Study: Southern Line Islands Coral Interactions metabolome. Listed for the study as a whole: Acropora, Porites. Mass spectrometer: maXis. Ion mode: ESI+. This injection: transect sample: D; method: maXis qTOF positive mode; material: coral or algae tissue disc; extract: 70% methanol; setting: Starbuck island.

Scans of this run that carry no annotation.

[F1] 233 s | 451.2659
287.901 (999); 303.021 (999); 148.073 (981); 354.025 (964); 136.053 (946); 183.117 (928); 158.094 (892); 155.083 (874); 342.857 (856); 221.921 (838); 449.203 (838); 340.693 (821); 355.010 (821); 293.916 (803); 377.856 (785); 201.132 (750); 115.084 (732); 119.051 (732); 171.067 (732); 211.011 (732); 347.208 (732); 381.983 (714); 189.019 (696); 357.919 (678); 434.147 (660); 133.029 (642); 138.038 (642); 242.919 (624); 257.121 (624); 384.286 (624); 394.845 (607); 415.865 (589); 129.060 (571); 393.825 (571); 359.128 (553); 413.000 (553)

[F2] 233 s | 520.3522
133.083 (999); 428.954 (325); 131.073 (307); 377.391 (307); 314.947 (301); 282.911 (284); 298.128 (278); 321.972 (278); 235.147 (272); 311.017 (266); 352.876 (260); 387.884 (260); 458.103 (260); 256.958 (254); 274.099 (254); 321.209 (254); 103.056 (248); 263.123 (236); 347.153 (236); 214.160 (230); 219.149 (230); 472.290 (230); 187.147 (225); 377.163 (225); 378.839 (225); 451.342 (225); 195.118 (219); 316.900 (219); 320.966 (219); 424.842 (213); 453.726 (213); 130.077 (201); 220.128 (201); 249.125 (195); 300.142 (195); 389.217 (195)

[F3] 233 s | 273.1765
185.120 (999); 174.101 (430); 256.175 (401); 200.104 (394); 191.898 (372); 184.107 (365); 150.974 (357); 100.991 (350); 223.133 (343); 186.121 (328); 130.993 (321); 145.015 (321); 209.975 (314); 131.085 (299); 182.937 (299); 207.052 (299); 189.045 (292); 121.085 (277); 158.081 (277); 199.068 (270); 160.105 (255); 242.916 (255); 191.074 (241); 206.894 (241); 216.936 (233); 170.961 (226); 234.952 (219); 202.886 (211); 254.279 (44)

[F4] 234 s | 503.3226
130.050 (999); 319.096 (552); 341.369 (421); 223.097 (412); 337.914 (412); 120.081 (403); 283.108 (403); 313.151 (394); 323.674 (386); 450.492 (368); 465.270 (368); 181.043 (359); 133.093 (350); 238.122 (350); 117.089 (342); 390.156 (333); 396.951 (333); 435.001 (333); 457.238 (315); 309.205 (307); 259.164 (298); 317.850 (298); 357.023 (280); 391.281 (280); 185.058 (263); 200.179 (263); 287.131 (263); 404.890 (263); 432.837 (263); 185.164 (245); 260.065 (245); 272.158 (245); 324.868 (228); 478.108 (202); 286.245 (193); 335.019 (193)

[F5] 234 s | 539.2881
286.194 (999); 129.105 (980); 455.958 (961); 240.188 (924); 360.873 (924); 489.477 (905); 256.164 (886); 409.839 (886); 537.251 (848); 451.484 (829); 412.199 (811); 426.813 (811); 253.099 (792); 215.157 (773); 431.311 (773); 215.107 (754); 431.026 (754); 212.102 (735); 230.147 (735); 271.997 (735); 392.842 (735); 327.135 (697); 482.264 (697); 339.988 (678); 345.944 (678); 389.158 (678); 493.120 (678); 223.058 (660); 386.467 (660); 447.321 (660); 211.141 (641); 433.479 (641); 157.137 (622); 365.116 (622); 524.954 (622); 446.828 (603)

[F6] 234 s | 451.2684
283.051 (999); 355.877 (965); 351.393 (948); 265.145 (896); 332.869 (896); 186.937 (862); 313.881 (809); 152.941 (775); 244.127 (775); 289.131 (775); 324.979 (775); 263.033 (758); 299.914 (741); 422.838 (741); 293.009 (724); 276.083 (707); 343.845 (689); 396.872 (689); 345.193 (672); 370.942 (672); 209.165 (655); 369.392 (655); 350.177 (638); 341.958 (620); 449.226 (620); 388.872 (603); 120.080 (586); 274.125 (586); 365.375 (586); 133.107 (569); 318.077 (569); 201.087 (551); 449.652 (551); 130.081 (534); 406.830 (517); 183.238 (500)

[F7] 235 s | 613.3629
471.770 (999); 434.873 (970); 490.159 (838); 133.086 (808); 553.622 (779); 229.160 (735); 484.368 (676); 491.817 (676); 571.746 (676); 156.083 (646); 448.728 (617); 356.109 (588); 376.158 (573); 443.955 (558); 459.180 (558); 261.157 (544); 464.175 (544); 501.790 (544); 503.869 (544); 450.830 (529); 502.704 (529); 343.247 (500); 375.032 (470); 327.945 (441); 313.151 (426); 378.931 (426); 312.166 (411); 398.797 (411); 514.766 (411); 521.026 (397); 532.744 (397); 468.801 (382); 381.255 (367); 297.025 (353); 344.203 (353); 529.153 (353)

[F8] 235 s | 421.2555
343.181 (999); 277.129 (980); 282.857 (942); 353.126 (942); 169.131 (905); 294.858 (905); 252.808 (867); 290.914 (867); 318.858 (867); 353.245 (867); 110.069 (830); 232.908 (830); 313.197 (792); 155.115 (773); 292.100 (773); 140.957 (754); 391.190 (754); 365.835 (716); 347.000 (697); 361.175 (697); 410.806 (697); 185.107 (679); 285.985 (679); 268.073 (660); 237.107 (622); 323.842 (622); 263.144 (603); 293.148 (584); 378.842 (566); 419.221 (566); 183.144 (547); 275.115 (547); 296.203 (528); 304.950 (528); 338.064 (528); 346.374 (528)

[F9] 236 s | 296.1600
262.117 (999); 233.900 (955); 247.917 (779); 235.913 (735); 254.901 (735); 267.923 (735); 248.962 (705); 141.045 (661); 213.927 (661); 212.833 (646); 270.905 (646); 243.875 (632); 119.964 (573); 206.156 (573); 239.152 (573); 258.034 (558); 160.130 (543); 129.100 (529); 185.120 (514); 190.900 (500); 250.925 (500); 98.973 (485); 195.095 (441); 143.113 (426); 135.116 (411); 199.951 (411); 274.063 (397); 250.062 (382); 80.911 (353); 239.229 (353); 236.950 (323); 235.064 (279); 247.244 (220); 201.010 (206); 234.814 (206)

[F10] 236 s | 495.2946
493.229 (999); 353.171 (944); 352.150 (926); 116.068 (908); 311.326 (890); 209.078 (854); 339.005 (817); 474.298 (799); 237.094 (781); 324.864 (781); 123.082 (763); 230.062 (763); 259.077 (745); 336.653 (745); 309.128 (726); 409.129 (726); 271.112 (708); 353.201 (708); 412.793 (708); 420.802 (708); 281.162 (690); 405.811 (672); 409.834 (618); 120.077 (581); 367.989 (581); 319.889 (563); 268.046 (545); 387.174 (545); 427.878 (545); 438.241 (545); 277.122 (527); 419.207 (472); 319.228 (454); 279.150 (399); 300.893 (291); 388.859 (291)

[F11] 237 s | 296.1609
185.112 (999); 261.939 (594); 184.893 (574); 223.948 (524); 233.915 (514); 242.073 (514); 214.836 (495); 97.111 (485); 260.126 (485); 161.091 (475); 210.049 (475); 218.904 (475); 249.125 (475); 142.089 (455); 205.074 (445); 253.086 (445); 172.926 (435); 260.919 (435); 183.101 (425); 194.909 (406); 227.155 (406); 252.982 (386); 195.062 (376); 178.979 (317); 293.200 (307); 294.240 (307); 278.071 (297); 262.126 (277); 274.910 (267); 235.137 (218); 202.920 (188); 294.155 (178)

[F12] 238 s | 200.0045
156.961 (999); 174.974 (791); 122.952 (629); 138.955 (564); 106.995 (435); 140.961 (415); 109.027 (350); 120.952 (331); 131.972 (318); 116.931 (311); 175.034 (305); 168.965 (285); 157.976 (279); 194.093 (272); 130.986 (246); 154.078 (246); 141.956 (234); 132.900 (227); 158.958 (227); 194.978 (195); 164.948 (188); 152.953 (182); 144.905 (156); 157.936 (149); 160.967 (110); 134.952 (91); 157.956 (65)

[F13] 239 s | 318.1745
316.191 (999); 260.116 (769); 193.060 (715); 238.058 (715); 284.013 (715); 258.927 (689); 225.102 (662); 159.098 (648); 253.172 (648); 95.908 (634); 283.185 (634); 144.084 (621); 250.112 (594); 178.115 (580); 185.129 (580); 209.142 (580); 184.112 (554); 241.111 (554); 133.111 (540); 186.988 (540); 256.894 (540); 133.084 (526); 236.072 (526); 271.102 (526); 140.960 (500); 166.080 (500); 278.904 (486); 131.027 (473); 131.050 (473); 298.189 (473); 245.033 (459); 269.937 (459); 117.052 (445)

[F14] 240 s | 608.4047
133.085 (999); 189.054 (318); 134.084 (312); 498.718 (307); 243.102 (301); 445.244 (284); 534.970 (284); 203.135 (278); 113.058 (261); 89.065 (255); 233.134 (250); 406.770 (250); 164.935 (238); 254.135 (238); 196.091 (233); 187.143 (227); 480.160 (227); 129.100 (216); 213.159 (216); 221.142 (216); 345.193 (216); 565.178 (210); 414.015 (204); 493.686 (204); 532.735 (204); 132.068 (199); 133.024 (199); 177.107 (199); 376.950 (199); 405.166 (193); 432.042 (193); 215.136 (182); 424.337 (182); 133.166 (176); 211.144 (176); 574.872 (176)

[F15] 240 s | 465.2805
463.244 (999); 389.201 (637); 440.135 (509); 446.862 (490); 120.078 (480); 334.993 (480); 179.067 (470); 296.090 (470); 257.034 (451); 107.050 (431); 331.031 (431); 171.145 (402); 130.047 (392); 165.109 (392); 185.161 (392); 341.822 (392); 228.047 (382); 256.887 (382); 369.870 (382); 242.894 (372); 335.183 (372); 342.381 (372); 410.435 (372); 352.838 (363); 303.183 (353); 428.846 (353); 441.162 (353); 441.292 (353); 200.145 (333); 339.203 (333); 224.135 (323); 309.135 (313); 320.893 (313); 347.163 (313); 353.848 (313); 353.908 (313)

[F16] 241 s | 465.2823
369.877 (999); 330.151 (833); 365.120 (802); 226.052 (757); 382.851 (726); 408.148 (726); 368.883 (696); 267.167 (681); 319.804 (681); 414.206 (681); 291.012 (666); 110.073 (605); 360.899 (605); 215.136 (590); 166.093 (575); 131.968 (560); 189.095 (560); 226.118 (560); 284.117 (560); 463.245 (560); 256.116 (530); 258.111 (530); 353.208 (530); 171.104 (515); 223.064 (500); 295.847 (500); 353.014 (500); 129.098 (454); 355.190 (454); 378.862 (439); 393.070 (439); 387.409 (394); 422.752 (394); 223.112 (379); 320.399 (379); 387.197 (379)

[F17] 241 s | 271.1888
226.163 (999); 185.119 (830); 198.127 (725); 271.188 (697); 212.142 (366); 211.176 (345); 113.016 (310); 200.080 (310); 105.934 (302); 160.942 (302); 224.147 (302); 212.100 (295); 94.033 (289); 105.066 (281); 131.068 (281); 186.083 (267); 184.111 (260); 170.095 (253); 197.004 (246); 242.150 (239); 155.043 (232); 266.095 (232); 141.997 (225); 228.167 (225); 200.134 (218); 227.155 (204); 196.105 (183); 213.144 (176); 201.073 (155); 227.116 (141); 235.101 (141); 181.987 (106); 220.066 (70)

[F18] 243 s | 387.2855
205.131 (999); 178.121 (297); 206.136 (158); 264.937 (39); 186.012 (38); 179.129 (31); 301.277 (31); 191.087 (30); 187.070 (29); 271.131 (29); 196.135 (28); 207.149 (28); 317.906 (28); 207.017 (27); 54.002 (26); 179.174 (26); 217.880 (26); 325.047 (26); 128.922 (24); 165.089 (24); 176.948 (24); 191.792 (23); 257.967 (23); 63.056 (22); 330.184 (22); 173.806 (21); 205.074 (21); 224.159 (21); 159.074 (21); 163.164 (21); 213.857 (21); 246.156 (21); 252.912 (21)

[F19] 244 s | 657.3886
120.071 (999); 597.704 (919); 164.912 (879); 233.124 (779); 330.170 (779); 417.302 (760); 581.760 (760); 625.324 (760); 562.791 (719); 564.204 (719); 172.068 (679); 250.128 (679); 642.401 (679); 410.229 (660); 627.725 (660); 451.071 (640); 245.070 (599); 524.740 (599); 604.247 (599); 363.847 (579); 540.814 (579); 542.310 (579); 654.295 (579); 158.141 (560); 413.250 (540); 326.167 (520); 426.743 (520); 431.894 (480); 594.269 (460); 454.972 (440); 307.189 (400); 587.424 (380); 309.002 (340); 241.058 (320)

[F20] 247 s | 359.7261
205.124 (999); 122.062 (674); 251.910 (674); 315.208 (602); 177.117 (578); 307.887 (566); 354.020 (554); 126.052 (541); 147.125 (541); 331.179 (541); 221.136 (530); 336.912 (518); 346.178 (493); 312.078 (481); 123.014 (457); 141.144 (457); 300.169 (457); 321.058 (457); 99.042 (445); 120.082 (421); 155.946 (409); 318.052 (397); 285.104 (373); 357.199 (361); 357.316 (361); 240.891 (349); 277.122 (337); 222.241 (325); 298.172 (325); 323.087 (301)

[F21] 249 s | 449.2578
240.089 (999); 258.098 (480); 267.101 (462); 285.111 (437); 276.111 (200); 259.102 (168); 268.106 (164); 133.088 (134); 305.138 (134); 199.117 (130); 286.111 (125); 368.841 (123); 203.076 (121); 147.901 (109); 191.085 (109); 271.097 (109); 241.090 (107); 319.171 (107); 374.224 (105); 156.142 (100); 184.080 (100); 286.151 (100); 324.137 (100); 138.128 (98); 230.108 (98); 307.081 (98); 412.208 (96); 215.143 (93); 357.825 (93); 157.055 (91); 295.006 (91); 206.134 (89); 308.125 (89); 111.971 (86); 182.972 (84); 191.036 (82)

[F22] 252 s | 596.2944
360.163 (999); 217.135 (641); 181.089 (613); 235.140 (565); 361.164 (547); 400.727 (537); 300.152 (509); 197.132 (500); 444.669 (500); 437.483 (481); 469.801 (481); 120.082 (471); 440.093 (452); 314.205 (424); 525.684 (424); 505.743 (405); 488.847 (396); 166.086 (386); 187.075 (386); 205.129 (386); 352.147 (386); 484.833 (377); 477.381 (368); 104.048 (358); 213.124 (358); 588.379 (358); 279.117 (349); 320.107 (349); 465.244 (349); 544.309 (349); 455.066 (339); 458.188 (339); 474.255 (339); 288.171 (330); 312.145 (330); 378.765 (330)

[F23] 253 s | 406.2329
205.134 (999); 133.084 (940); 155.095 (867); 223.126 (867); 124.080 (852); 311.161 (838); 295.002 (808); 204.895 (764); 283.155 (734); 373.346 (720); 334.040 (705); 210.113 (690); 281.941 (690); 123.084 (675); 301.177 (675); 326.175 (675); 254.872 (661); 363.368 (661); 403.726 (661); 285.182 (646); 221.077 (632); 222.114 (632); 231.093 (632); 321.908 (632); 392.175 (632); 389.193 (617); 300.831 (602); 227.107 (588); 312.887 (588); 382.368 (588); 121.063 (573); 226.112 (573); 403.241 (573); 145.073 (558); 159.089 (558); 221.139 (543)

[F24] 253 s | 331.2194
164.027 (999); 93.074 (979); 136.081 (842); 185.112 (823); 236.096 (803); 159.086 (784); 180.931 (784); 152.056 (764); 250.897 (725); 203.053 (686); 265.093 (666); 248.965 (646); 169.919 (607); 214.061 (607); 105.068 (588); 213.104 (548); 269.126 (451); 203.138 (431); 238.854 (196)

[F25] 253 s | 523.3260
437.825 (999); 265.145 (985); 521.292 (833); 366.848 (694); 299.080 (652); 367.188 (638); 298.172 (610); 301.149 (610); 304.186 (597); 422.842 (597); 258.123 (583); 143.119 (569); 292.069 (569); 413.271 (569); 188.986 (555); 340.219 (555); 521.335 (527); 307.140 (513); 370.073 (500); 453.941 (486); 302.138 (458); 436.219 (458); 130.052 (444); 392.834 (430); 474.828 (430); 235.134 (416); 459.134 (402); 241.132 (388); 287.141 (388); 357.120 (388); 205.120 (375); 337.186 (375); 407.850 (375); 440.853 (375); 323.814 (361); 417.737 (347)

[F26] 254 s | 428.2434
425.727 (999); 177.114 (639); 426.726 (578); 283.949 (552); 372.719 (535); 144.074 (491); 271.143 (491); 363.865 (482); 358.860 (456); 147.064 (421); 233.094 (421); 295.148 (403); 188.098 (394); 201.120 (394); 367.870 (394); 387.330 (394); 147.083 (385); 204.997 (385); 159.089 (377); 260.093 (377); 318.176 (377); 200.139 (368); 308.355 (368); 378.009 (368); 410.164 (368); 380.843 (359); 313.154 (350); 315.190 (350); 359.977 (350); 133.086 (342); 333.934 (342); 397.851 (342); 263.979 (333); 149.060 (324); 277.142 (315); 425.210 (315)

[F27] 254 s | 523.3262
521.301 (999); 436.426 (923); 521.273 (771); 365.979 (733); 368.967 (670); 407.215 (657); 113.035 (645); 213.153 (620); 437.333 (581); 395.477 (569); 166.085 (556); 407.099 (556); 178.117 (544); 357.436 (531); 176.067 (518); 112.036 (506); 86.096 (480); 305.148 (480); 422.252 (480); 263.136 (468); 329.931 (468); 372.150 (468); 200.128 (455); 258.133 (455); 129.102 (443); 166.046 (443); 278.114 (443); 447.270 (443); 296.168 (430); 333.080 (430); 178.006 (417); 285.958 (417); 442.049 (417); 448.036 (404); 413.262 (392); 453.954 (392)

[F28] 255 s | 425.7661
133.084 (999); 124.084 (847); 415.847 (771); 346.196 (721); 337.720 (696); 419.741 (670); 102.070 (645); 144.074 (594); 366.432 (594); 166.971 (582); 263.107 (569); 377.963 (569); 109.102 (557); 166.088 (531); 191.140 (531); 380.661 (531); 215.136 (519); 360.706 (506); 271.095 (493); 286.905 (493); 291.899 (493); 117.089 (480); 191.107 (480); 331.299 (480); 345.851 (480); 95.049 (468); 213.115 (468); 263.992 (468); 406.196 (468); 230.131 (443); 394.852 (443); 222.989 (430); 241.061 (430)

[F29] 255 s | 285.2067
185.120 (999); 240.172 (829); 241.178 (719); 198.130 (582); 184.110 (533); 199.135 (428); 212.143 (373); 169.084 (291); 197.115 (280); 221.927 (274); 198.939 (263); 257.829 (252); 113.022 (247); 107.083 (236); 186.125 (236); 159.084 (230); 213.147 (230); 215.058 (230); 245.940 (230); 218.954 (225); 112.993 (209); 201.841 (203); 137.968 (198); 227.119 (198); 120.082 (192); 188.054 (192); 199.043 (192); 173.062 (187); 181.092 (187); 224.144 (187); 234.948 (187); 179.054 (181); 218.978 (181); 105.074 (176); 228.170 (176); 210.098 (170)

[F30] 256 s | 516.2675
351.165 (999); 335.141 (869); 436.210 (431); 173.077 (397); 458.230 (376); 164.067 (342); 292.124 (342); 140.143 (329); 364.382 (329); 186.086 (322); 120.067 (315); 137.095 (315); 300.203 (315); 472.198 (308); 205.134 (301); 272.171 (267); 226.154 (260); 227.149 (260); 343.922 (260); 351.978 (260); 136.073 (246); 166.088 (246); 393.185 (246); 479.261 (246); 422.801 (240); 470.695 (240); 316.046 (226); 317.864 (226); 514.364 (219); 263.120 (205); 309.131 (205); 371.222 (205); 352.180 (198); 513.778 (198); 259.196 (178); 233.075 (164)
